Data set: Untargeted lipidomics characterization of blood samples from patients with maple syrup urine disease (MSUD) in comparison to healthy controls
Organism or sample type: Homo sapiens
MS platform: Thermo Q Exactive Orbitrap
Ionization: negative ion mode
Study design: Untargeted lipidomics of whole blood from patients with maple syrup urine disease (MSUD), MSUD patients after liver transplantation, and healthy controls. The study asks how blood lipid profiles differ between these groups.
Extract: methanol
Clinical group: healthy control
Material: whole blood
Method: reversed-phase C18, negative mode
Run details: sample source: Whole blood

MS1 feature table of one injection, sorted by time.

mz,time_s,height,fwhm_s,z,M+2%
673.3585,267,2.4e4,24,-,-
271.1553,267,1.7e4,8,-,-
397.1489,267,1.6e4,5,-,-
167.0704,268,2.1e4,28,-,-
435.2027,268,1.8e4,8,-,-
239.1289,268,2.4e4,26,-,-
233.1030,268,1.9e4,25,-,-
706.6362,268,1.8e4,5,-,-
229.1808,268,1.7e4,3,-,-
339.2173,268,1.7e4,5,-,-
285.1710,268,1.6e4,13,-,-
198.1130,268,1.5e4,4,-,-
255.0876,269,2.0e4,27,-,-
651.3763,269,1.9e4,14,-,-
361.1510,269,1.4e4,3,-,-
168.9885,269,8.5e4,82,-,-
227.0147,269,2.7e4,47,-,-
746.9870,269,2.1e4,1,-,-
247.0136,269,1.8e4,13,-,-
283.1553,269,1.8e4,10,-,-
512.3610,269,1.5e4,5,-,-
327.2334,269,1.8e4,4,-,-
695.4138,269,1.7e4,10,-,-
259.1553,270,2.2e4,27,-,-
286.9692,270,1.9e4,8,-,-
239.1586,270,1.9e4,14,-,-
299.0991,270,1.8e4,4,-,-
875.7136,270,1.6e4,3,-,-
367.2323,270,2.3e4,14,-,-
408.1909,270,2.2e4,30,-,-
195.1496,271,1.7e4,3,-,-
303.1449,271,1.6e4,2,-,-
424.1778,272,7.1e4,42,-,-
283.1192,272,1.9e4,9,-,-
373.1871,272,1.7e4,5,-,-
343.1763,272,1.5e4,9,-,-
613.3963,272,1.7e4,4,-,-
595.5427,273,2.1e4,11,-,-
211.0582,273,2.0e4,3,-,-
298.2472,273,1.8e4,17,-,-
869.6756,273,1.6e4,4,-,-
341.1459,273,1.6e4,11,-,-
370.3048,273,1.6e4,4,-,-
357.1923,274,1.6e4,5,-,-
382.1308,274,3.8e4,30,-,-
299.1869,274,1.9e4,13,-,-
281.1871,274,1.6e4,2,-,-
387.2028,274,1.5e4,8,-,-
238.0741,274,1.5e4,4,-,-
567.0066,275,6.3e4,32,-,-
731.0135,275,2.4e4,19,-,-
268.1558,275,2.2e4,36,-,-
709.4298,275,2.1e4,23,-,-
195.1020,275,1.6e4,4,-,-
339.2333,275,1.5e4,6,-,-
381.2456,275,1.5e4,7,-,-
191.1071,275,1.3e4,4,-,-
614.5634,275,1.8e4,10,-,-
645.3273,275,1.6e4,7,-,-
847.6426,275,1.6e4,4,-,-
410.1622,276,1.1e5,36,-,-
371.1243,276,3.8e4,22,-,-
385.1401,276,3.6e4,46,-,-
664.9839,276,3.1e4,28,-,-
1305.9535,276,2.9e4,21,-,-
659.3431,276,2.5e4,26,-,-
347.1351,276,1.9e4,20,-,-
300.1527,276,1.7e4,18,-,-
340.3304,276,1.5e4,5,-,-
848.6507,276,1.4e4,8,-,-
396.1464,276,1.2e5,46,1,-
369.1276,276,1.1e5,47,-,-
421.2032,276,7.0e4,35,-,-
582.9807,276,3.9e4,27,-,-
500.9779,276,3.6e4,31,-,-
255.2470,276,3.4e4,10,-,-
418.9744,276,3.2e4,12,-,-
399.1554,276,2.5e4,28,-,-
388.0299,276,2.0e4,9,-,-
271.1918,276,1.8e4,6,-,-
329.1972,276,1.7e4,8,-,-
428.8738,276,1.7e4,2,-,-
231.1236,276,1.6e4,13,-,-
195.1497,276,1.6e4,11,-,-
355.1121,277,3.6e4,39,-,-
359.1717,277,2.1e4,13,-,-
312.2991,277,2.0e4,8,-,-
131.0337,277,1.7e4,6,-,-
299.2229,277,1.5e4,3,-,-
299.1140,277,1.4e4,9,-,-
243.8993,277,1.2e5,40,-,-
383.1436,277,1.1e5,47,-,-
393.1722,277,1.0e5,50,-,-
245.8947,277,5.3e4,38,-,-
411.1664,277,2.9e4,26,-,-
325.3112,277,2.2e4,30,-,-
179.0738,277,2.0e4,11,-,-
341.2231,277,2.1e4,10,-,-
275.1141,277,1.9e4,12,-,-
135.8935,277,1.8e4,12,-,-
